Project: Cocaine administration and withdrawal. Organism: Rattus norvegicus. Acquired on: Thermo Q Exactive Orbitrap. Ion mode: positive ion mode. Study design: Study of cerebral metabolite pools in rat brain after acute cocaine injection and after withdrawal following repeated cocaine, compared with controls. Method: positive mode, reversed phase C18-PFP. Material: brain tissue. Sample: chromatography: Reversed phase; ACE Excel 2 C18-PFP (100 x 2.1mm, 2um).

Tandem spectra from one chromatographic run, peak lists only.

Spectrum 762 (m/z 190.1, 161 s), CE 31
strong (>30%): 172.0
medium (5-30%): 144.1 173.0 190.1
weak (<5%): 162.0

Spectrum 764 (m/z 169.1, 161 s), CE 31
strong (>30%): 151.1
medium (5-30%): 150.1
weak (<5%): 141.2 152.1

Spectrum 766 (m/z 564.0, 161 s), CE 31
strong (>30%): 237.2 312.4 425.1 462.2 468.1 504.9 510.8 539.2 544.0 551.7 555.1
medium (5-30%): 336.3 362.0 416.8 417.5 425.7 431.0 463.0 465.3 473.9 480.9 482.1 482.8 493.5 502.3 503.0 505.5 511.5 528.6 529.4 534.6 538.0 543.3 545.0 550.8 552.5

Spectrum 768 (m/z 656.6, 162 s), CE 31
strong (>30%): 644.9
medium (5-30%): 591.0 595.5 623.3 639.0 643.2 647.5
weak (<5%): 217.2 245.0 319.2 341.2 359.2 398.1 416.2 518.3 527.0 528.2 529.2 535.2 545.1 546.2 563.1 569.4 586.6 598.4 619.1 627.5 629.6 630.3 636.7 637.6 644.0 646.3

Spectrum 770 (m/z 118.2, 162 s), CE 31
strong (>30%): 72.2

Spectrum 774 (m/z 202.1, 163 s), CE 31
strong (>30%): 156.1
medium (5-30%): 155.1 157.1 184.9
weak (<5%): 154.1 183.9

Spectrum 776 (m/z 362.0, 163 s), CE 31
strong (>30%): 344.1

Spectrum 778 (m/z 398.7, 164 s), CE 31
strong (>30%): 153.2 200.1 246.0 248.2 264.0 352.3 353.4 354.3 379.5 380.2 381.4 382.7
medium (5-30%): 125.2 156.2 180.1 182.0 223.1 230.1 236.1 245.2 278.0 296.9 299.3 310.0 324.0 336.3 337.2 338.2 339.4 341.5 342.2 355.5 371.7 382.0 389.8 398.3

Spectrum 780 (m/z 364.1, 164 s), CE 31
strong (>30%): 345.1 346.1

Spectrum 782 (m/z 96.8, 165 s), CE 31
strong (>30%): 79.3 96.4 97.1
medium (5-30%): 69.2

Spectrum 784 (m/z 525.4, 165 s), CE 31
strong (>30%): 483.9 511.6
medium (5-30%): 181.2 217.2 245.1 416.3 427.5 476.7 514.7 515.7
weak (<5%): 156.2 185.2 199.2 227.1 246.2 247.2 259.3 319.2 323.1 337.9 341.1 346.2 359.2 412.6 447.3 474.8 495.4 498.5 500.2 502.3 504.5 506.0 507.1 510.4 513.2 517.1

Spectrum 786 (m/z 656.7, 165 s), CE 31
strong (>30%): 644.7
medium (5-30%): 563.2 591.1 595.4 623.2 628.0 636.8 643.0 645.6 647.3 648.1
weak (<5%): 217.2 245.1 359.2 416.2 500.2 511.9 518.4 527.0 528.2 546.1 552.8 564.2 567.2 569.3 570.1 586.4 592.2 606.4 612.4 619.1 624.0 629.7 630.4 637.5 638.8

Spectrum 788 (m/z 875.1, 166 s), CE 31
strong (>30%): 664.2 823.3 836.5 863.3
medium (5-30%): 528.2 545.2 546.2 551.2 563.2 606.5 656.2 665.2 673.4 674.4 691.2 720.7 721.6 755.6 787.9 789.3 793.2 793.8 817.1 817.9 825.2 826.4 829.2 830.1 830.8 831.7 837.4 853.3 854.0 857.0 862.7
weak (<5%): 605.4

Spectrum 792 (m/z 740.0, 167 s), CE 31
strong (>30%): 644.7 674.3 681.7
medium (5-30%): 235.2 263.1 449.3 550.2 551.3 560.1 569.1 570.0 645.7 664.0 669.6 670.3 673.6 675.2 681.1 687.3 687.9 692.3 698.9 720.3 721.4 726.3 730.6
weak (<5%): 334.1 578.3 579.2 617.2 664.8 676.1 684.6 693.2 701.3 705.3

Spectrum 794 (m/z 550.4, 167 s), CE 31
strong (>30%): 538.3
medium (5-30%): 215.1 243.1 317.3 463.5 510.5 528.4 532.4
weak (<5%): 197.2 244.1 308.3 344.1 344.9 408.8 428.4 446.2 457.7 464.4 469.8 471.6 472.7 494.7 500.4 506.4 523.5 526.0 529.6 533.5 536.8 539.2 542.8

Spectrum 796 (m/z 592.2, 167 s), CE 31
strong (>30%): 235.2 483.9 511.5
medium (5-30%): 263.1 264.2 425.9 426.9 429.8 431.2 434.8 440.2 447.2 448.6 449.2 457.4 503.6 504.3 512.8 515.8 539.5 552.8 566.8 567.5 569.3 578.1
weak (<5%): 236.1 334.2 375.4 399.8 472.1 484.8 559.4 570.4 579.2 581.4 582.4

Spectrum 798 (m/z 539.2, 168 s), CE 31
strong (>30%): 377.2

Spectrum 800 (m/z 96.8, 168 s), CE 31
strong (>30%): 55.1 69.1 79.1
medium (5-30%): 97.1

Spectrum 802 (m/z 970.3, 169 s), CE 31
strong (>30%): 929.7 940.6 944.0 959.2
medium (5-30%): 893.4 896.9 902.3 916.8 917.5 919.4 920.5 921.4 923.3 924.2 925.6 926.5 927.2 928.6 930.6 931.6 933.1 934.5 935.5 936.9 938.1 939.9 943.3 945.2 947.3 948.0 954.0 954.8 955.8 956.5 957.3 958.1

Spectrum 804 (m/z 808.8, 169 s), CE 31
strong (>30%): 786.8 794.9
medium (5-30%): 630.9 677.2 708.8 724.8 747.8 759.6 762.6 764.0 764.8 766.1 767.2 768.9 770.4 771.6 773.0 775.1 776.5 777.9 779.2 780.4 781.4 782.3 783.5 784.2 785.3 787.8 788.9 789.7 790.8 795.9 797.1 798.1 800.0
weak (<5%): 619.8

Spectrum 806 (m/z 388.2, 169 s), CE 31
strong (>30%): 371.2

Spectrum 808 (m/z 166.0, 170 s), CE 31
strong (>30%): 120.1 138.2 149.0
medium (5-30%): 123.1 133.0 134.0 135.0 137.1 148.2
weak (<5%): 105.1 109.2 119.1 121.1 122.2 124.2 125.1 131.1 132.0 136.0 139.2 147.0 150.9

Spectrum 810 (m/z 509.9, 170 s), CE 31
strong (>30%): 205.0 454.3 458.8
medium (5-30%): 177.2 333.1 449.4 455.0 493.1 500.9
weak (<5%): 178.3 206.1 222.1 223.2 225.2 274.9 305.1 315.4 332.5 334.1 343.2 350.2 367.6 437.4 450.7 458.1 459.6 465.4 469.6 485.3 487.4 491.2 493.9 495.6 496.7 497.6 501.8

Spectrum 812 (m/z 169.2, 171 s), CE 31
strong (>30%): 150.2 151.1
weak (<5%): 141.2

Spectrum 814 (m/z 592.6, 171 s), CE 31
strong (>30%): 559.3 579.1 583.5
medium (5-30%): 217.2 245.2 416.1 484.0 527.0 531.4 553.4 563.3 577.2
weak (<5%): 181.0 244.5 341.0 359.1 398.1 448.4 449.2 500.4 516.9 528.2 529.2 535.7 545.2 546.3 547.4 554.6 557.9 564.3 566.3 573.1 576.4 581.0 582.3 584.3

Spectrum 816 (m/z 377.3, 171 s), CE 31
strong (>30%): 243.1
medium (5-30%): 244.2 359.2
weak (<5%): 334.2 360.3

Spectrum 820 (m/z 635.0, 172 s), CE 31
strong (>30%): 483.9 559.2 592.3 595.9 596.6
medium (5-30%): 245.0 286.1 319.2 415.2 441.3 477.6 511.9 529.3 536.1 552.4 553.2 560.0 563.6 569.2 587.7 588.3 589.5 593.1 600.9 601.9 602.8 603.9 605.6 610.0 611.0 615.5 619.4 620.9 623.6 624.6 626.0

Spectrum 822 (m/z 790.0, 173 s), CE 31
strong (>30%): 708.2 745.4 751.1 777.6 778.3
medium (5-30%): 319.2 416.2 500.2 527.1 528.2 535.2 536.0 546.2 563.2 592.6 661.1 673.4 674.3 675.3 691.2 702.0 702.8 725.3 737.7 738.8 739.7 743.6 744.5 748.8 752.7 754.6 761.3 762.2 763.0 771.8 774.3

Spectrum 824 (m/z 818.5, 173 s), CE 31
strong (>30%): 644.8 755.7 768.1 768.8 793.5
medium (5-30%): 377.3 460.2 461.2 478.2 559.1 560.2 561.3 569.4 577.2 613.2 630.1 631.4 632.4 648.4 664.1 681.3 682.0 687.4 699.3 736.4 755.0 756.9 763.3 764.2 769.9 794.4 803.1 804.4 805.6 807.0 807.8

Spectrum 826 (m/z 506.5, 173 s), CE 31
strong (>30%): 451.0 455.3
medium (5-30%): 177.1 205.0 206.0 333.1 451.8 463.1 495.0 497.5
weak (<5%): 178.2 225.3 304.5 334.2 350.1 358.2 397.6 431.7 439.4 445.5 446.8 447.9 449.3 450.3 456.6 460.2 461.2 485.2 488.4 489.4 490.3 490.9 491.9 493.7 495.8 498.2

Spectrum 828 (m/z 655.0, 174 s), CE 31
strong (>30%): 644.4 645.1
medium (5-30%): 201.1 377.2 478.1 483.8 511.4 559.2 560.2 567.0 577.3 595.4 606.0 611.7 614.8 627.7 630.2 638.9
weak (<5%): 278.1 315.2 450.2 460.2 532.3 552.7 569.1 578.3 582.8 591.2 593.0 612.6 613.3 615.8 623.1 624.0 631.4 634.2

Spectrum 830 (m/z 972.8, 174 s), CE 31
strong (>30%): 932.3 933.2 943.0 946.7 950.2
medium (5-30%): 896.1 900.0 907.0 916.1 919.3 920.2 922.1 923.4 924.3 925.1 927.1 928.5 929.4 930.5 934.6 937.9 939.2 939.9 943.6 944.3 945.4 947.7 949.3 951.2 953.3 956.8 957.5 958.6 960.0 960.8 962.1

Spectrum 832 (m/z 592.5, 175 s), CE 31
strong (>30%): 559.4 579.1 583.4
medium (5-30%): 217.1 245.0 416.2 483.8 526.9 528.0 531.3 553.4 563.2 572.8
weak (<5%): 181.1 319.2 341.2 359.3 447.3 484.5 500.1 518.3 532.2 535.7 536.4 545.1 546.2 547.3 550.6 554.7 555.5 557.9 564.0 566.0 568.5 574.2 584.4

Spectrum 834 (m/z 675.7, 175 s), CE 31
strong (>30%): 235.2 263.1 559.3 596.2 610.0
medium (5-30%): 334.2 449.3 483.8 536.2 560.4 578.1 590.2 592.6 596.8 600.7 601.9 605.7 634.7 644.9 651.0 661.2 663.7 664.3 666.5
weak (<5%): 236.2 264.1 319.3 534.9 553.5 579.2 595.4 611.5 617.2 637.3 641.6 659.5

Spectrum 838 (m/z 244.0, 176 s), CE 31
strong (>30%): 198.0
medium (5-30%): 199.1 226.9

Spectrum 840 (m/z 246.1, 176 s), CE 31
strong (>30%): 200.0
medium (5-30%): 199.2 229.0
weak (<5%): 198.1 201.0 228.1

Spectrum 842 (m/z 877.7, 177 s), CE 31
strong (>30%): 665.6 693.4 717.0 726.2 726.9 791.9 824.6 830.7 832.7 863.2
medium (5-30%): 513.3 517.8 518.5 567.7 600.2 649.3 650.1 684.3 687.5 698.9 715.2 717.8 720.5 758.8 783.7 805.0 813.7 815.1 818.3 819.3 825.3 831.6 833.6 840.6 841.6 852.4

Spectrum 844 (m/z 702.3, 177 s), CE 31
strong (>30%): 665.0 665.7
medium (5-30%): 445.1 513.2 518.0 567.6 600.1 641.7 644.3 645.1 649.6 661.5 664.3 666.6 678.8 682.5 684.0 687.3 688.1 693.2
weak (<5%): 228.1 296.3 346.2 396.1 414.2 494.9 518.9 592.7 605.2 631.5 650.6 655.0 658.3 667.4 675.1 685.0

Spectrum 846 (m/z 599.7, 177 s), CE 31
strong (>30%): 568.7 586.2 590.6
medium (5-30%): 217.1 245.0 416.2 534.0 538.5 561.8 563.0 590.0
weak (<5%): 181.2 246.0 319.2 359.2 398.1 493.1 493.9 500.2 518.1 527.1 528.2 529.4 530.2 535.2 536.4 545.3 546.2 550.0 565.1 566.2 569.8 570.6 573.3 580.0 581.9

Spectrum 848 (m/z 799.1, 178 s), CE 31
strong (>30%): 711.6 717.5 753.1 754.5 760.7 786.6 787.3
medium (5-30%): 416.1 518.1 527.3 528.2 545.1 546.3 550.1 563.0 564.2 605.5 606.6 657.2 673.4 674.3 675.3 679.4 691.3 710.9 739.2 746.9 747.8 755.3 760.0 764.0 772.8 774.7 781.2 783.5 788.3
